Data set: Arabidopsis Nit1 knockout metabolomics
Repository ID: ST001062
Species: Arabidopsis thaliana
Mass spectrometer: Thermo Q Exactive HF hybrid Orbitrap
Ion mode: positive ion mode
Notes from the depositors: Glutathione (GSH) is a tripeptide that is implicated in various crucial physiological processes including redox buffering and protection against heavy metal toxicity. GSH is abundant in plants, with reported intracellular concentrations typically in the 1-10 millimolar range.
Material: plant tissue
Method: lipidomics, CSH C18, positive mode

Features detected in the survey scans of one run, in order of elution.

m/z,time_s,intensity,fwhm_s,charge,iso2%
325.221,229,4.9e5,10,-,-
597.413,229,1.5e6,2,1,-
884.556,230,1.3e6,3,1,-
187.058,230,5.1e5,25,-,-
160.023,230,4.9e5,23,-,-
592.458,230,2.3e6,2,1,-
395.367,230,1.3e6,3,-,-
188.127,231,1.7e6,3,-,-
816.576,231,1.6e6,2,1,-
956.630,231,1.6e6,1,-,-
710.478,231,1.5e6,3,1,-
804.540,231,1.2e6,3,1,-
949.528,231,1.1e6,1,-,-
188.133,231,1.0e6,3,-,-
232.146,231,9.2e5,2,-,-
798.565,231,8.6e5,2,1,-
827.599,231,8.4e5,2,-,-
188.378,231,7.6e5,3,-,-
413.801,231,6.1e5,2,-,-
232.153,231,5.3e5,2,-,-
832.524,231,5.2e5,1,-,-
188.383,231,5.0e5,2,-,-
840.536,231,4.9e5,3,-,-
460.363,231,4.9e5,2,-,-
232.397,231,4.9e5,2,-,-
830.554,231,9.8e5,2,1,-
217.089,231,9.2e5,24,-,-
233.112,232,5.4e5,18,-,-
791.540,232,3.7e6,4,-,-
602.476,232,2.1e6,3,-,-
834.613,232,1.5e6,3,-,-
501.358,232,1.4e6,2,-,-
215.179,232,1.3e6,3,-,-
461.326,232,1.3e6,2,-,-
261.221,232,1.2e6,2,-,-
131.085,232,1.1e6,2,-,-
729.491,232,4.6e6,3,1,-
146.360,232,3.8e6,3,-,-
475.342,232,2.4e6,3,-,-
337.274,232,2.3e6,3,-,-
749.510,232,2.1e6,2,-,-
233.190,232,2.1e6,3,-,-
469.280,232,1.9e6,2,-,-
515.373,232,1.5e6,3,-,-
191.882,233,5.4e5,2,-,-
146.364,233,2.9e6,3,-,-
353.269,233,2.2e6,3,-,-
309.243,233,1.8e6,3,-,-
146.611,233,1.5e6,3,-,-
333.243,234,2.5e6,4,-,-
305.211,234,2.3e6,3,-,-
597.487,234,1.7e6,2,-,-
489.357,234,1.6e6,3,-,-
128.062,234,1.6e6,1,-,-
146.614,234,1.4e6,2,-,-
184.073,235,3.2e6,2,-,-
304.208,235,1.9e6,4,-,-
215.088,235,7.0e5,3,-,-
595.474,236,4.8e6,6,1,-
238.657,236,4.8e6,3,2,-
238.900,236,4.1e6,3,-,-
238.908,236,2.7e6,3,-,-
775.537,236,1.9e6,3,1,-
153.372,236,5.7e5,2,-,-
710.476,237,2.4e6,3,1,-
153.368,237,7.1e5,3,-,-
826.595,237,3.5e6,3,1,-
982.647,237,1.5e6,2,-,-
413.802,237,1.4e6,3,2,-
808.549,237,1.2e6,5,1,-
411.786,238,2.5e6,3,2,-
194.154,238,1.7e6,17,-,-
208.631,238,1.2e6,3,-,-
591.499,238,1.1e6,2,1,-
568.428,238,9.3e5,2,-,-
774.564,238,9.1e5,4,-,-
344.295,238,7.7e5,2,-,-
208.637,238,7.3e5,3,-,-
208.882,238,6.4e5,2,-,-
156.113,238,4.5e5,2,-,-
217.089,239,1.2e6,4,-,-
752.531,239,3.5e6,3,1,16
725.473,239,1.7e6,2,1,-
838.549,239,1.2e6,3,-,-
792.526,239,1.1e6,2,-,-
716.524,239,5.0e5,2,-,-
142.865,239,3.8e6,3,-,-
190.130,239,3.6e6,3,-,-
142.869,239,2.5e6,3,-,-
190.375,239,2.3e6,3,-,-
415.224,239,1.7e6,3,-,-
787.523,239,1.6e6,3,-,-
190.381,239,1.6e6,3,-,-
143.116,239,1.6e6,3,-,-
311.259,239,1.5e6,3,-,-
830.593,239,1.4e6,2,1,-
465.262,239,1.4e6,2,-,-
185.868,239,1.3e6,3,-,-
143.120,239,1.1e6,3,-,-
185.873,239,8.7e5,3,-,-
489.262,239,6.2e5,2,-,-
186.119,239,5.6e5,2,-,-
844.608,239,4.9e5,3,-,-
447.251,240,8.4e5,2,-,-
190.626,240,5.5e5,2,-,-
765.472,240,3.4e6,6,1,-
212.632,240,6.9e5,2,-,-
424.794,241,4.5e6,2,2,-
433.332,241,9.2e5,8,-,-
537.416,241,8.6e5,5,-,-
862.561,241,7.0e5,4,-,-
143.373,241,5.4e5,2,-,-
764.017,241,2.1e6,3,1,-
143.369,241,4.6e5,4,-,-
366.373,241,3.0e6,3,-,-
429.373,241,9.5e5,2,-,-
714.515,241,5.1e5,3,-,-
450.431,242,1.8e6,2,1,-
341.305,242,9.2e5,5,1,-
184.120,242,8.7e5,2,-,-
184.125,242,5.4e5,2,-,-
599.504,242,4.5e6,2,1,11
860.557,242,3.9e6,4,1,-
942.616,242,2.1e6,2,1,18
772.549,242,1.9e6,2,1,-
750.507,242,1.5e6,3,1,-
806.537,242,8.6e5,3,1,-
235.206,242,6.7e5,2,-,-
171.149,242,4.8e5,13,-,-
876.561,243,4.4e6,2,1,18
859.534,243,1.5e6,3,-,-
855.500,243,1.1e6,3,1,-
206.090,243,7.8e5,13,-,-
907.522,243,7.7e5,4,1,-
411.785,243,6.2e5,5,-,-
350.255,243,6.0e5,12,-,-
338.342,243,5.7e5,9,-,-
281.165,243,5.2e5,10,-,-
802.596,243,8.7e5,2,1,-
780.517,243,6.0e5,2,-,-
781.520,243,5.3e5,2,-,-
182.128,243,5.3e5,2,-,-
947.572,243,5.2e5,2,1,-
390.763,243,8.2e5,3,-,-
818.531,243,6.3e5,3,1,-
376.342,243,5.8e5,14,-,-
824.540,243,5.0e5,3,1,-
359.316,243,4.8e5,12,1,-
904.600,244,4.0e6,3,1,20
599.468,244,8.3e5,3,1,-
540.235,244,5.3e5,3,1,-
820.550,244,3.9e6,4,1,-
410.778,244,1.9e6,3,2,-
160.076,244,1.4e6,3,1,-
622.445,244,9.4e5,3,1,-
200.074,244,6.7e5,10,-,-
242.121,244,5.5e5,10,-,-
881.516,244,4.7e5,4,1,-
280.163,245,4.6e6,16,-,-
959.571,245,1.8e6,5,1,26
236.168,245,1.6e6,14,-,-
150.027,245,1.6e6,16,1,-
187.058,245,4.9e5,10,-,-
228.105,245,4.6e5,10,-,-
561.416,245,4.4e5,2,1,-
780.481,245,1.5e6,3,1,14
726.508,245,8.7e5,3,1,-
816.576,245,7.9e5,2,1,-
798.565,245,7.0e5,3,1,-
838.547,245,6.8e5,4,1,-
478.390,245,4.7e5,8,1,-
561.452,246,1.5e6,3,1,-
232.120,246,1.1e6,17,-,-
722.534,246,9.4e5,3,1,-
768.564,246,9.2e5,3,-,-
561.488,246,5.1e5,3,1,-
236.074,246,8.6e5,16,-,-
247.167,246,4.4e5,7,-,-
141.001,247,4.1e6,21,-,-
403.771,247,3.6e6,3,2,-
324.217,247,2.1e6,8,1,-
199.189,247,1.7e6,18,-,-
163.133,247,1.6e6,18,1,-
214.078,247,1.2e6,10,-,-
214.080,247,1.2e6,8,-,-
216.095,247,9.4e5,12,-,-
159.031,247,7.9e5,11,-,-
205.086,247,4.7e6,16,-,-
806.533,247,2.1e6,3,1,-
301.141,247,1.8e6,5,1,-
785.514,247,8.0e5,5,-,-
219.048,247,6.2e5,11,-,-
436.343,247,5.1e5,8,1,-
258.098,247,5.0e5,9,-,-
776.521,248,4.2e6,2,1,-
795.504,248,1.1e6,2,1,16
366.264,248,8.0e5,11,-,-
724.492,248,1.5e6,3,1,-
750.506,248,1.5e6,2,1,-
131.162,248,1.2e6,17,-,-
